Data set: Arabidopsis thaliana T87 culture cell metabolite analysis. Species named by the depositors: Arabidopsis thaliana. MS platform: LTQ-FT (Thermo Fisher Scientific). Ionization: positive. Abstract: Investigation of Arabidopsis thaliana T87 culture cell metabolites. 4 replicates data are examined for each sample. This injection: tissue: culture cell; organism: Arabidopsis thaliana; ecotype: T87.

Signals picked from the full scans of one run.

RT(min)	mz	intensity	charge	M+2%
41.45	231.804	1.1e4	-	-
41.45	694.336	8.0e3	-	-
41.47	694.470	7.9e3	-	-
41.48	509.273	4.3e4	1	-
41.48	325.238	1.3e4	-	-
41.48	1293.642	1.2e4	-	-
41.49	761.327	1.4e4	-	-
41.51	895.445	1.5e4	-	-
41.54	295.267	1.2e4	-	-
41.56	249.206	3.1e4	-	-
41.57	811.310	2.1e4	1	-
41.59	387.181	1.3e4	-	-
41.59	425.137	1.3e4	-	-
41.59	432.231	9.4e3	-	-
41.59	445.233	5.2e3	-	-
41.59	811.283	2.8e3	-	-
41.60	410.166	6.5e3	-	-
41.62	795.337	1.3e4	-	-
41.62	349.681	3.1e3	-	-
41.64	404.207	1.7e4	-	-
41.65	432.239	4.1e4	1	-
41.65	409.163	2.0e4	-	-
41.67	593.277	1.7e4	-	-
41.67	682.402	5.2e3	-	-
41.70	252.217	8.7e3	-	-
41.70	267.236	3.0e3	-	-
41.73	391.285	6.9e3	-	-
41.73	687.357	4.1e3	-	-
41.73	464.174	2.7e3	-	-
41.76	928.355	3.5e4	1	13
41.76	928.320	5.8e3	-	-
41.76	464.178	3.0e3	-	-
41.78	707.462	5.8e3	-	-
41.78	705.526	3.5e3	-	-
41.80	464.681	2.2e4	2	-
41.80	702.508	6.7e3	-	-
41.80	250.210	6.1e3	-	-
41.80	476.277	3.5e3	-	-
41.80	464.673	3.4e3	-	-
41.81	295.267	9.0e3	-	-
